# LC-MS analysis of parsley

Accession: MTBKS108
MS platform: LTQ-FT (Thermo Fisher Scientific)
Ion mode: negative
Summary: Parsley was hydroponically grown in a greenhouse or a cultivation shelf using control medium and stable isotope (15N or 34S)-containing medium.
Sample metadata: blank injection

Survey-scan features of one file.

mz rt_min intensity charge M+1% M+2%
552.7461 62.42 1.6e3 - - -
1381.8299 62.42 1.6e3 - - -
448.5413 62.42 7.6e2 - - -
263.2157 62.42 6.9e2 - - -
614.1650 62.46 2.0e3 - - -
517.5962 62.46 7.9e2 - - -
403.2520 62.51 1.9e3 - - -
518.0928 62.51 1.3e3 - - -
614.1758 62.61 2.5e3 - - -
690.9460 62.61 2.2e3 - - -
789.6493 62.61 1.5e3 - - -
502.5094 62.61 1.2e3 - - -
921.2471 62.61 9.2e2 - - -
1105.8535 62.61 8.8e2 - - -
493.1301 62.61 7.3e2 - - -
552.7549 62.66 1.9e3 - - -
467.2317 62.66 1.6e3 - - -
423.2233 62.66 1.1e3 - - -
345.4775 62.66 1.1e3 - - -
368.5100 62.66 9.6e2 - - -
425.1992 62.66 7.4e2 - - -
1381.8480 62.71 1.6e3 - - -
319.1943 62.71 1.6e3 - - -
1105.4895 62.71 1.4e3 - - -
407.2832 62.80 1.6e3 - - -
425.1882 62.80 8.1e2 - - -
527.0755 62.80 7.1e2 - - -
690.8979 62.85 1.2e3 - - -
614.1541 62.90 2.2e3 - - -
502.4906 62.90 1.1e3 - - -
921.2108 62.90 9.7e2 - - -
394.8169 62.90 6.9e2 - - -
789.6235 62.94 1.5e3 - - -
750.9941 62.94 7.0e2 - - -
1105.8746 62.99 8.1e2 - - -
690.9072 63.04 2.0e3 - - -
406.9021 63.19 9.1e2 - - -
359.2621 63.19 6.8e2 - - -
325.1476 63.28 9.0e2 - - -
480.9226 63.28 6.8e2 - - -
552.7569 63.38 2.1e3 - - -
417.2312 63.38 1.4e3 - - -
368.5040 63.38 1.1e3 - - -
1118.8827 63.38 9.1e2 - - -
394.8237 63.38 7.6e2 - - -
219.8455 63.48 1.3e3 - - -
502.4949 63.53 1.5e3 - - -
221.8426 63.53 8.1e2 - - -
263.2135 63.53 7.4e2 - - -
520.9688 63.53 7.1e2 - - -
690.9103 63.67 2.3e3 - - -
467.2317 63.67 1.3e3 - - -
520.0888 63.72 8.4e2 - - -
357.2463 63.72 6.8e2 - - -
614.1701 63.82 2.5e3 - - -
552.7530 63.82 2.1e3 - - -
789.6402 63.82 1.6e3 - - -
921.2415 63.82 1.0e3 - - -
480.9700 63.87 1.7e3 - - -
1105.4858 63.87 1.6e3 - - -
435.2418 63.91 2.0e3 1 23 -
449.2211 63.91 1.0e3 - - -
419.2470 63.96 1.9e3 - - -
453.2521 64.01 1.3e3 - - -
690.9398 64.06 2.3e3 - - -
552.7561 64.06 1.9e3 - - -
219.8456 64.06 1.1e3 - - -
368.5055 64.06 9.5e2 - - -
221.8423 64.06 7.0e2 - - -
373.2414 64.11 7.3e2 - - -
453.2706 64.16 9.0e2 - - -
502.5116 64.16 8.1e2 - - -
331.1943 64.20 8.2e2 - - -
789.6190 64.25 1.6e3 - - -
614.1467 64.30 2.5e3 - - -
690.9123 64.30 2.1e3 - - -
435.2417 64.30 2.0e3 - - -
552.7341 64.30 1.9e3 - - -
419.2469 64.30 1.7e3 1 29 -
1105.4494 64.30 1.5e3 - - -
345.4638 64.30 9.7e2 - - -
448.2624 64.30 8.8e2 - - -
437.2575 64.30 7.6e2 - - -
289.1839 64.35 1.3e3 - - -
502.4933 64.40 1.2e3 - - -
368.4960 64.40 9.3e2 - - -
425.1885 64.40 9.1e2 - - -
333.2102 64.40 8.4e2 - - -
552.7706 64.49 7.3e2 - - -
219.8447 64.54 1.1e3 - - -
421.2625 64.64 2.3e3 - - -
373.2413 64.64 7.4e2 - - -
263.2175 64.69 7.3e2 - - -
690.9502 64.78 1.5e3 - - -
433.2263 64.83 8.1e2 - - -
614.1749 64.88 2.0e3 - - -
1381.8275 64.88 1.8e3 - - -
960.9713 64.88 8.1e2 - - -
614.1824 64.92 1.7e3 - - -
357.2459 64.92 7.9e2 - - -
559.8891 64.92 7.3e2 - - -
1105.4761 64.97 1.6e3 - - -
750.9937 64.97 7.0e2 - - -
425.1924 64.97 6.8e2 - - -
325.1493 65.02 6.9e2 - - -
518.0930 65.07 1.2e3 - - -
1105.8559 65.07 8.6e2 - - -
690.9289 65.12 2.2e3 - - -
921.2288 65.12 9.6e2 - - -
491.1325 65.17 7.0e2 - - -
289.1839 65.22 1.2e3 - - -
480.1736 65.22 1.1e3 - - -
406.2709 65.22 9.9e2 - - -
221.8422 65.22 9.1e2 - - -
1105.4569 65.26 1.7e3 - - -
345.4635 65.26 1.0e3 - - -
425.1843 65.26 7.1e2 - - -
389.2726 65.36 1.3e3 - - -
552.7488 65.36 1.3e3 - - -
420.2498 65.36 7.0e2 - - -
435.2418 65.41 2.1e3 1 24 -
1381.8064 65.46 1.8e3 - - -
690.9174 65.50 2.5e3 - - -
219.8452 65.50 1.2e3 - - -
921.2163 65.50 1.1e3 - - -
690.9017 65.50 1.0e3 - - -
407.2833 65.55 1.9e3 - - -
789.6206 65.55 1.7e3 - - -
518.0906 65.55 9.5e2 - - -
425.1850 65.55 7.7e2 - - -
552.7433 65.60 1.8e3 - - -
502.4911 65.60 1.4e3 - - -
368.4948 65.60 1.1e3 - - -
517.3483 65.60 1.0e3 - - -
453.2525 65.65 1.5e3 - - -
317.2151 65.65 1.1e3 - - -
502.4877 65.70 1.2e3 - - -
325.1426 65.70 9.5e2 - - -
460.6157 65.70 8.1e2 - - -
552.7371 65.74 2.4e3 - - -
345.4646 65.74 1.4e3 - - -
325.1450 65.74 1.0e3 - - -
394.8158 65.74 9.6e2 - - -
960.9691 65.74 8.5e2 - - -
345.4673 65.79 9.4e2 - - -
449.3818 65.79 6.8e2 - - -
482.4272 65.84 1.1e3 - - -
449.9440 65.93 9.3e2 - - -
450.7898 65.93 8.9e2 - - -
520.0847 65.93 7.8e2 - - -
614.1614 65.98 2.3e3 - - -
789.6328 65.98 1.4e3 - - -
345.4698 65.98 7.5e2 - - -
1105.8424 66.03 1.0e3 - - -
521.0966 66.03 7.7e2 - - -
789.6677 66.12 1.3e3 - - -
417.2125 66.12 1.0e3 - - -
502.5226 66.12 8.1e2 - - -
450.2257 66.12 8.0e2 - - -
789.6538 66.17 1.8e3 - - -
389.2727 66.17 1.0e3 - - -
558.5823 66.17 7.0e2 - - -
516.2347 66.22 9.4e2 - - -
325.1550 66.27 8.0e2 - - -
749.4295 66.27 7.6e2 - - -
219.8452 66.31 8.4e2 - - -
345.4732 66.31 7.3e2 - - -
614.1492 66.41 1.5e3 - - -
345.4753 66.46 1.1e3 - - -
325.1517 66.46 9.4e2 - - -
789.6446 66.50 1.8e3 - - -
921.2487 66.50 1.0e3 - - -
221.8421 66.50 8.5e2 - - -
394.8322 66.50 8.1e2 - - -
518.9654 66.50 7.4e2 - - -
747.8695 66.50 6.9e2 - - -
516.8514 66.50 6.8e2 - - -
333.2100 66.55 1.7e3 - - -
368.5057 66.55 1.1e3 - - -
403.2156 66.55 9.5e2 - - -
516.7272 66.55 7.7e2 - - -
519.5898 66.60 1.4e3 2 70 -
448.2615 66.60 8.7e2 - - -
1381.8626 66.64 2.0e3 - - -
518.0926 66.64 1.3e3 - - -
368.5093 66.64 9.3e2 - - -
439.2728 66.69 9.1e2 - - -
280.9796 66.69 8.7e2 - - -
404.2553 66.69 8.7e2 - - -
480.8148 66.73 1.1e3 - - -
564.2820 66.73 7.6e2 - - -
389.2362 66.78 1.3e3 - - -
221.8426 66.78 7.3e2 - - -
357.2463 66.83 1.0e3 - - -
960.9691 66.83 7.9e2 - - -
552.7767 66.88 1.2e3 - - -
559.8877 66.88 7.9e2 - - -
425.2051 66.88 7.3e2 - - -
690.9492 66.92 2.5e3 - - -
552.7609 66.92 1.9e3 - - -
